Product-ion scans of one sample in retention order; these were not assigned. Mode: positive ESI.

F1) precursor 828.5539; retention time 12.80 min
134.0947(103)
188.0504(49)
231.1002(50)
261.1476(46)
270.1490(57)
295.1169(105)
302.1735(66)
305.1779(47)
306.1678(79)
307.1704(49)
311.2588(69)
330.1644(46)
332.1508(51)
334.1646(317)
352.1760(59)
374.1585(191)
374.2467(44)
375.1656(78)
400.2443(54)
477.3142(52)
549.2443(44)
656.4053(97)
657.4225(72)
658.4252(58)
661.3903(43)
718.4637(100)
719.4501(48)
768.5365(149)
769.5380(101)
770.5471(113)
771.5578(55)
773.5107(62)
825.5955(57)
826.3189(44)
826.6056(43)
828.5583(999)

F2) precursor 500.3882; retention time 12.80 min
133.1020(52)
134.1084(42)
140.0626(43)
145.1022(51)
149.1332(83)
188.0506(49)
198.1423(57)
212.1236(56)
219.0957(54)
222.0891(37)
358.2129(42)
479.2542(47)
480.4706(59)
487.2860(38)
498.4885(52)
500.3910(999)

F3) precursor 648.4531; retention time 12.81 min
122.1002(46)
134.1004(53)
149.0570(58)
155.0838(45)
160.1201(59)
166.0687(48)
180.0814(71)
188.0506(48)
193.0493(109)
211.0597(128)
219.0943(67)
229.0696(77)
244.1414(55)
259.1488(47)
262.2490(51)
286.1399(89)
291.1490(92)
358.2166(108)
372.2037(46)
372.2367(55)
390.2474(657)
391.2487(206)
392.2477(110)
393.2656(53)
405.1911(57)
423.2013(194)
424.1950(56)
455.3276(55)
535.3228(466)
536.3248(174)
537.3359(62)
588.4297(55)
591.3821(64)
645.4722(71)
646.4829(200)
648.4517(999)

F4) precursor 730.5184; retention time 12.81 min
147.0822(97)
153.0521(123)
180.0824(131)
187.0740(96)
188.0504(161)
207.0962(129)
211.1011(113)
219.0639(151)
220.1183(101)
233.0792(250)
235.0927(117)
237.0775(124)
239.0911(137)
251.0872(167)
261.0765(165)
279.0848(645)
289.1430(96)
294.1352(282)
297.0946(113)
321.1981(123)
371.1503(91)
372.2388(129)
388.2320(171)
391.2790(238)
449.2150(137)
477.3166(178)
561.3373(137)
617.3976(97)
673.4662(228)
674.4752(97)
727.5061(124)
728.0034(291)
728.3344(101)
728.5067(263)
728.6064(130)
730.5195(999)

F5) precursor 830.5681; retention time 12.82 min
123.0778(59)
242.1600(51)
243.1519(51)
249.1137(68)
260.1660(118)
277.1046(169)
278.1062(69)
295.1160(294)
296.1198(54)
306.1694(63)
316.1533(107)
328.1491(55)
332.1471(65)
334.1655(199)
335.1682(90)
350.1572(65)
352.1716(70)
355.1435(55)
374.1617(77)
392.1725(50)
573.3326(51)
575.3516(59)
598.4022(61)
600.3554(50)
656.4178(71)
658.4236(85)
659.4346(61)
716.4332(61)
718.4561(72)
768.5374(86)
769.5380(77)
770.5597(209)
771.5508(112)
772.5606(52)
828.5602(656)
830.5714(999)

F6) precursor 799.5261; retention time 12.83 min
83.0587(56)
133.0986(51)
134.0972(114)
135.1120(77)
159.1247(58)
161.0660(59)
161.1342(56)
169.1072(57)
187.1072(48)
189.0596(80)
219.0952(165)
247.1111(58)
295.1580(69)
313.2738(62)
340.2119(62)
497.3041(161)
497.3711(75)
498.3078(82)
507.2659(55)
512.2358(57)
537.7852(66)
543.2972(87)
547.2630(65)
552.3087(56)
587.3172(74)
591.6340(61)
647.4379(121)
678.2984(56)
693.2808(86)
795.3345(82)
796.6591(59)
796.7246(75)
797.4000(62)
797.5142(72)
797.5617(117)
799.5305(999)

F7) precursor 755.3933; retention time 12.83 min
145.0510(40)
188.0544(85)
188.1047(39)
209.1302(39)
219.0932(50)
286.2166(41)
379.7161(39)
381.1489(46)
390.2386(51)
404.2322(39)
411.1371(43)
433.2162(50)
440.2569(38)
487.2442(37)
559.2684(538)
560.2719(302)
561.2762(133)
587.2641(208)
588.2652(91)
589.2715(47)
633.3072(999)
634.3116(413)
635.3129(68)
694.3317(44)
695.3515(39)
696.3535(53)
710.3832(233)
711.3786(628)
712.3830(268)
713.3885(135)
749.2158(39)
751.5206(42)
752.5164(42)
752.6418(38)
753.5909(63)
753.6639(40)

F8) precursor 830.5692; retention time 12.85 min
235.1690(31)
242.1508(30)
244.1693(31)
249.1054(38)
260.1652(29)
272.1623(38)
277.1046(80)
286.1389(29)
288.1606(75)
295.1190(96)
306.1708(50)
316.1481(80)
332.1472(40)
334.1642(179)
335.1670(39)
337.1315(28)
393.2946(31)
656.4111(32)
658.4254(43)
659.4261(36)
660.4135(32)
710.5374(26)
711.5385(28)
718.4456(33)
719.4603(53)
722.4394(27)
768.5414(31)
769.5418(48)
770.5526(143)
771.5544(42)
773.5028(29)
775.5314(28)
827.5304(28)
827.6322(27)
828.5569(302)
830.5735(999)

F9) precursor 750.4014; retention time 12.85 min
233.0819(23)
251.0903(96)
349.1292(21)
411.1391(21)
469.2803(23)
495.2888(22)
496.2956(21)
559.2708(23)
576.3534(20)
633.3015(88)
634.3076(20)
653.3135(37)
693.3420(62)
694.3536(22)
695.3466(26)
709.3778(999)
710.3807(509)
711.3796(557)
712.3811(191)
713.3842(36)
747.4999(191)
748.5048(122)

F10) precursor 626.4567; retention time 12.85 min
97.0086(89)
105.0685(82)
131.0861(88)
134.0956(72)
140.0556(120)
143.0801(85)
158.1124(84)
159.1142(79)
161.1365(82)
163.0746(129)
166.0647(85)
178.0688(271)
181.0484(128)
188.0502(72)
207.0623(113)
219.1004(110)
235.0586(174)
253.0702(200)
286.1591(84)
309.1331(222)
311.2907(88)
327.1441(87)
340.3549(95)
341.2048(92)
342.1906(139)
356.2031(208)
372.2327(364)
373.2369(155)
374.2137(456)
375.2233(120)
376.2281(85)
390.2461(105)
549.4281(85)
610.4304(102)
624.6229(98)
626.4601(999)

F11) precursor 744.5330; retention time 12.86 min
122.0970(69)
152.0510(69)
166.0279(67)
166.0638(59)
178.0648(63)
184.0442(73)
187.0776(72)
189.0585(56)
205.0854(197)
219.0950(78)
223.0988(63)
233.0830(132)
244.1291(54)
251.0892(677)
252.0962(145)
269.1032(194)
340.2042(54)
360.2400(94)
374.2438(61)
381.2304(64)
463.2331(114)
469.2744(56)
575.3553(100)
576.3578(63)
586.3957(55)
630.3962(152)
631.3979(59)
632.4097(131)
633.4206(94)
665.5078(57)
687.4796(153)
688.4782(67)
709.3764(394)
742.4384(87)
742.5192(698)
744.5362(999)

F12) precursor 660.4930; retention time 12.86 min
134.0961(95)
135.1135(65)
180.0830(117)
182.0620(105)
186.1322(56)
188.0524(70)
194.0644(64)
208.0815(128)
219.0959(87)
220.1010(59)
222.0920(69)
232.0839(60)
236.0736(140)
268.0986(113)
276.1377(53)
354.1866(112)
355.1853(72)
358.2216(74)
372.2024(174)
372.2357(249)
373.2067(76)
384.1914(58)
386.2142(172)
390.2455(999)
391.2478(196)
392.2415(135)
404.2219(315)
405.2281(166)
406.2180(60)
407.2354(62)
642.4539(76)
643.4707(116)
657.4978(66)
657.5410(96)
658.4846(102)
660.4911(253)

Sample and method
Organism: Cyanobacteria
Instrument: maXis
Study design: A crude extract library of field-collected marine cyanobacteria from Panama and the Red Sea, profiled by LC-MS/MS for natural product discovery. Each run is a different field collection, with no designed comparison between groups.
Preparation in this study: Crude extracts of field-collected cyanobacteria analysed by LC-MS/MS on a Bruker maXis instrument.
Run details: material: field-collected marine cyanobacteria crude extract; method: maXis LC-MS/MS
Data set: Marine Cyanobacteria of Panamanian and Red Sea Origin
